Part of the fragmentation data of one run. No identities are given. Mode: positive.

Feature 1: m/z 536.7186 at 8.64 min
Product m/z	intensity
117.0902	51
152.9338	9
215.1421	19
233.1784	8
273.1811	12
281.3025	11
282.2791	100
283.2795	16
299.3097	11
345.1538	11
355.0759	9
475.3019	11
500.4108	10
520.5241	9

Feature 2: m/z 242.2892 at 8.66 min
Product m/z	intensity
85.1010	4
134.0740	5
177.9665	5
214.9900	3
242.2854	100

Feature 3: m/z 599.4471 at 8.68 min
Product m/z	intensity
81.0321	13
173.1568	20
231.1877	7
232.0540	14
255.1581	7
272.2031	9
295.3130	10
316.8531	7
359.2713	7
367.2729	7
465.4000	7
596.3983	12
597.3987	8
599.4531	100

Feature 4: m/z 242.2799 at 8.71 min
Product m/z	intensity
83.0851	4
85.1016	12
137.1344	5
160.9127	5
176.1138	5
200.0928	4
201.1126	4
240.1282	7
242.2836	100

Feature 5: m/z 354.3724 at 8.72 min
Product m/z	intensity
134.0941	6
149.1364	3
195.1428	4
197.9781	4
211.0937	4
231.8734	6
267.1169	5
284.3008	10
299.1959	5
301.2993	4
352.1602	6
352.3601	6
354.3753	100

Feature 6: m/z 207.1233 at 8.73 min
Product m/z	intensity
124.0746	5
125.0880	10
148.0867	27
165.1141	43
166.1136	19
167.1004	8
178.1323	7
191.1491	8
207.1267	100

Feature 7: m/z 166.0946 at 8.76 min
Product m/z	intensity
83.0610	3
84.0472	6
85.0419	3
85.0794	3
87.0394	4
109.0049	4
124.0871	88
125.0713	3
125.0916	8
148.0885	3
149.0737	6
166.0978	100

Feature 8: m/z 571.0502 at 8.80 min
Product m/z	intensity
81.0321	15
125.0791	7
146.1141	7
186.1173	8
206.1409	10
312.3264	9
313.2029	8
403.2439	7
427.1562	8
466.3171	12
498.1014	11
553.4262	7
569.2629	8
571.0562	100

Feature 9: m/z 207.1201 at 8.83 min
Product m/z	intensity
124.0890	25
126.0787	10
133.1002	6
135.0928	7
139.0837	8
148.0920	29
149.0440	6
150.0636	15
151.1501	9
165.1172	81
166.0975	8
167.0983	5
178.1317	8
207.1241	100

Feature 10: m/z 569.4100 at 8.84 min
Product m/z	intensity
117.0892	100
123.0524	40
148.0369	36
186.1249	42
229.1534	47
246.9010	38
267.8475	43
369.1955	41
550.5576	60
567.0306	37
567.3502	40
567.3895	56
567.4139	57
567.5593	55

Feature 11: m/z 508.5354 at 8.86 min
Product m/z	intensity
87.0465	38
97.1022	36
159.0813	64
173.0059	38
188.9147	43
256.2637	100
257.2375	36
259.0151	52
283.2530	38
283.2813	34
345.0132	41
383.3199	38
425.1848	32
505.2875	32

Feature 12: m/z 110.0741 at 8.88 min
Product m/z	intensity
78.0018	9
110.0712	100

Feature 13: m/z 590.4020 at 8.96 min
Product m/z	intensity
117.0927	16
233.1781	15
244.1690	12
248.1669	10
284.8110	10
309.3269	12
310.3115	10
355.0717	10
401.7055	10
587.4207	16
587.5381	11
588.3878	22
588.5429	13
590.4025	100

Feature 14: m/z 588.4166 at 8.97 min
Product m/z	intensity
243.9387	47
244.1736	31
246.9487	33
248.1636	32
283.2019	30
371.2457	28
422.2822	32
456.0058	33
475.9970	31
540.5505	33
558.0116	100
585.4731	50
585.5648	32
586.0491	95

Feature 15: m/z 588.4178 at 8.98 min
Product m/z	intensity
90.9754	70
101.0712	54
109.0340	33
115.0743	50
117.0893	85
175.1360	31
215.1420	33
267.1729	71
273.2507	35
287.2559	37
455.9747	46
558.0237	89
583.0085	37
586.0602	100

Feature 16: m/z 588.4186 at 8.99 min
Product m/z	intensity
117.0945	17
118.0918	13
186.1297	31
213.0786	13
214.8201	14
214.9340	21
285.9604	13
327.3348	13
411.9890	25
475.9987	16
558.0205	67
585.4670	13
585.5405	17
586.0475	100

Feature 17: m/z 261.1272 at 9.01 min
Product m/z	intensity
99.0452	9
133.1014	5
145.0992	5
151.0527	7
158.0990	9
177.0781	5
178.1275	10
242.1403	5
261.1312	100

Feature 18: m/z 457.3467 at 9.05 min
Product m/z	intensity
97.1021	7
133.0867	6
187.0346	6
211.0638	9
239.1778	7
293.1336	6
310.1154	7
348.2348	6
391.3047	11
411.2737	6
417.1674	8
454.3424	7
455.3093	7
457.3405	100

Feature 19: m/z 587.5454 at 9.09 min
Product m/z	intensity
108.0884	9
115.0718	10
117.0912	14
186.1259	8
233.1790	10
245.2276	8
359.2261	9
419.1243	12
438.7964	8
475.9795	9
540.0174	9
558.0291	10
583.9229	9
587.5538	100

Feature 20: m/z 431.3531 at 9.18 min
Product m/z	intensity
85.1018	9
98.9842	100
151.0775	9
165.0535	10
165.0828	8
167.0700	34
168.0716	9
178.0910	10
207.1013	17
217.1252	13
231.1105	9
302.2189	8
429.2812	11
431.3546	94

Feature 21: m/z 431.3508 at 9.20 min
Product m/z	intensity
81.0711	15
98.9863	100
151.0758	42
161.0979	14
162.0937	14
165.0874	14
167.0415	15
167.0699	65
186.1042	17
193.0875	47
195.1012	14
267.1707	18
424.4398	15
429.3130	35

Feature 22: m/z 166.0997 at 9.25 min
Product m/z	intensity
84.0444	10
124.0876	97
125.0834	7
148.0908	6
166.0989	100

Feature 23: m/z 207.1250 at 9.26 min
Product m/z	intensity
80.9471	4
83.0636	3
94.0655	3
124.0871	9
148.0874	4
149.0539	3
150.0660	9
165.1134	45
166.0985	3
166.1166	3
176.1174	3
180.1184	4
191.1060	3
207.1256	100

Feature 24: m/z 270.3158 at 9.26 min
Product m/z	intensity
85.0990	13
97.1030	6
109.1073	5
146.9999	5
198.1915	7
225.1070	5
228.0890	8
228.1441	7
230.1394	10
270.3171	100

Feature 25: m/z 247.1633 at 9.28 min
Product m/z	intensity
124.0867	100
125.0864	11
141.0332	8
162.0900	6
166.1191	4
184.2099	6
190.1013	5
191.0437	7
191.1108	5
202.0955	6
206.0760	6
206.1403	5
221.1062	5
247.1671	16

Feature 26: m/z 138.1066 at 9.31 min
Product m/z	intensity
80.9527	63
96.0807	70
97.0737	100
111.0902	53

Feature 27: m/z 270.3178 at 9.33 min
Product m/z	intensity
101.0787	7
107.0619	6
109.0954	6
156.0761	3
157.0204	4
165.0937	7
184.9839	6
230.1365	16
244.1262	5
254.0900	3
270.3170	100

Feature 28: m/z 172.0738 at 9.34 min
Product m/z	intensity
111.0560	4
113.0981	3
130.0612	100
131.0383	3
131.0657	3
172.0742	35

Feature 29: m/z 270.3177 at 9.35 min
Product m/z	intensity
101.0707	9
114.0563	7
126.0657	6
187.0970	9
190.1033	9
196.0835	6
213.1485	7
225.1023	11
226.1323	9
228.1069	7
229.0889	5
230.1434	12
232.8685	5
270.3141	100

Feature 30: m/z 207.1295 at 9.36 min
Product m/z	intensity
124.0878	20
147.0952	9
148.0867	31
150.0668	10
162.1119	6
164.0754	4
164.0919	5
164.1187	4
165.1139	100
166.0983	18
167.1226	3
189.0984	4
190.0594	3
190.1017	4

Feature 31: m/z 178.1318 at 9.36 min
Product m/z	intensity
91.0553	64
95.0884	76
108.0692	40
119.0500	100
137.1024	47
139.0929	47
161.0718	36

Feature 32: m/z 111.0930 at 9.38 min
Product m/z	intensity
82.0533	6
87.9959	10
111.0933	100

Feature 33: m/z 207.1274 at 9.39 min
Product m/z	intensity
83.0634	7
124.0910	19
126.1191	2
127.1257	4
147.0553	3
148.0870	28
149.0796	5
150.0673	11
165.1145	60
166.1139	8
178.0697	3
190.0941	7
203.9732	3
207.1236	100

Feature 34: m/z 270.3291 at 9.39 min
Product m/z	intensity
85.1020	100
111.0435	42
121.0744	38
132.9924	37
160.0869	40
211.0442	26
213.1113	25
236.1700	34
243.1321	34
253.2262	32

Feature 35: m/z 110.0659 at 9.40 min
Product m/z	intensity
106.0158	100

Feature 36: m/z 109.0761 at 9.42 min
Product m/z	intensity
93.0458	9
109.0769	100

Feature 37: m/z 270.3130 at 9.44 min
Product m/z	intensity
101.0728	18
145.1050	5
149.0742	6
152.0091	10
173.0838	6
211.0956	6
230.1364	14
231.1348	10
242.1240	4
270.3154	100

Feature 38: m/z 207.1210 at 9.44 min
Product m/z	intensity
80.9480	9
83.0612	39
119.0843	7
121.9362	12
124.0871	24
125.0685	8
126.0926	6
148.0877	51
149.0921	11
150.0667	33
165.1151	100
166.0957	30
167.1008	6
188.0790	9

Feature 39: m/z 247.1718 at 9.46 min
Product m/z	intensity
80.9504	5
83.0593	4
124.0880	100
125.0909	19
138.1069	4
148.0927	5
164.9059	4
189.1105	3
200.1657	4
205.1006	6
206.1300	3

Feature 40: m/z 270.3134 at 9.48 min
Product m/z	intensity
85.0997	40
87.9794	35
132.0536	23
158.0924	19
160.1093	22
167.0352	19
184.8922	19
189.1126	24
213.1130	19
226.1315	17
230.1429	100
235.0958	24
250.9846	15
253.1213	16

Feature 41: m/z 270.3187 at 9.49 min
Product m/z	intensity
85.1030	7
144.0776	4
147.1317	3
152.0052	3
208.9357	4
228.1135	4
229.1506	4
230.1087	3
230.1431	5
246.1271	2
252.0941	3
268.2505	3
270.3163	100

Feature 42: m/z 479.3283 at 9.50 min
Product m/z	intensity
98.9858	45
124.9437	14
135.1147	9
142.9470	14
152.0017	10
170.0372	8
199.1729	7
249.1141	8
301.2731	7
307.0739	7
374.8947	10
394.9776	14
437.3507	10
479.3272	100

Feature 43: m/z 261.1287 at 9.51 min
Product m/z	intensity
90.9774	7
118.0646	8
125.0851	8
162.1051	6
170.0712	5
178.0507	7
191.0926	8
193.1198	8
207.1001	6
212.1038	6
243.1144	6
251.0313	6
259.1135	8
261.1309	100

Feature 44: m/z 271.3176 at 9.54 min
Product m/z	intensity
84.0444	38
108.0545	36
123.0577	36
124.0859	33
133.0745	31
134.0736	21
147.0790	22
148.0886	21
190.1072	25
213.1340	22
214.1024	25
230.1408	58
231.1246	24
271.3214	100

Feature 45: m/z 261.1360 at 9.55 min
Product m/z	intensity
90.9787	100
124.0891	22
126.0693	22
161.1077	38
200.9796	38
202.1055	47
244.1222	64
259.0894	25

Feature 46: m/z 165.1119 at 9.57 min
Product m/z	intensity
83.0613	11
84.0455	15
107.0595	3
123.0799	5
124.0867	100
125.0299	3
125.0741	7
148.0857	17
165.1140	53

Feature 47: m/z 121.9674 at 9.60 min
Product m/z	intensity
103.9564	23
121.9662	100

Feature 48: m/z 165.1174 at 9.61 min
Product m/z	intensity
83.0609	16
84.0425	6
124.0876	100
125.0724	8
148.0873	17
165.1139	58

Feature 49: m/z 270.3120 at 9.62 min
Product m/z	intensity
85.1047	8
113.1354	3
122.1076	6
133.0761	3
134.9934	4
157.0632	3
184.8824	3
188.1044	5
190.0813	5
224.1005	3
228.9911	6
230.1318	4
268.2597	4
270.3139	100

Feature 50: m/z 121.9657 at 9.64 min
Product m/z	intensity
107.0719	18
121.9675	100

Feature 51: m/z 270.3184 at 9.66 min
Product m/z	intensity
85.1032	6
99.1123	9
139.0669	6
189.1039	6
197.1159	14
215.0899	8
229.1410	6
231.1230	7
268.2619	6
270.3164	100

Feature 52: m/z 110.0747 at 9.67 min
Product m/z	intensity
83.0614	4
92.0456	4
96.0070	5
105.0144	4
110.0723	100

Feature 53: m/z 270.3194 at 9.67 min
Product m/z	intensity
99.1178	6
101.0671	16
131.0594	6
135.0047	4
136.0867	5
140.1479	4
177.1150	5
189.1145	7
229.1183	7
230.1395	8
231.1322	9
233.0333	4
268.2708	4
270.3160	100

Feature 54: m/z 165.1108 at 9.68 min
Product m/z	intensity
83.0617	11
85.0413	5
123.0878	4
124.0875	100
125.0764	6
125.0880	5
148.0842	7
149.0831	3
165.1141	51

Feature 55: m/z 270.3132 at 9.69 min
Product m/z	intensity
85.1025	7
86.1038	5
87.1018	4
152.0111	4
174.1112	4
189.0788	4
189.0983	5
203.0843	4
213.0993	5
228.1396	5
228.9707	6
230.1430	21
231.1305	5
270.3167	100

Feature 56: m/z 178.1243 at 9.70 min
Product m/z	intensity
85.0740	3
96.0822	4
119.0503	19
136.0871	2
138.0908	3
139.0811	3
149.0227	3
149.0892	4
151.0600	3
159.0946	2
160.0887	5
178.1246	100

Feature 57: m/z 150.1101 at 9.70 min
Product m/z	intensity
80.9426	91
108.0863	100
109.0736	81
110.0863	69
135.0909	53

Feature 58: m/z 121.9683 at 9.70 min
Product m/z	intensity
83.0590	32
106.0623	30
121.9656	100

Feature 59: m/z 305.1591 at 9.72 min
Product m/z	intensity
80.9488	11
90.9755	6
91.0539	9
104.0077	6
113.0622	16
138.9050	6
168.0368	9
169.0376	14
173.0726	6
190.0184	13
246.1264	9
246.1629	6
303.1437	25
305.1577	100

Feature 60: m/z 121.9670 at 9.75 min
Product m/z	intensity
80.0501	30
107.0584	36
121.9659	100

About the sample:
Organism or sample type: Homo sapiens
Acquired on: maXis impact HD
Preparation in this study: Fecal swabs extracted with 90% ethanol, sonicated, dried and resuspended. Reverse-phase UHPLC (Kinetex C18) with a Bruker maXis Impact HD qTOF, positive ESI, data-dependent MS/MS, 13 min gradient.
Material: stool (fecal swab)
Extract: 90% ethanol-water
Method: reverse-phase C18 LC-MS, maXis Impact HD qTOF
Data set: American Gut Phase 1 - Metabolomics
Tags: human, stool, fecal, metabolome
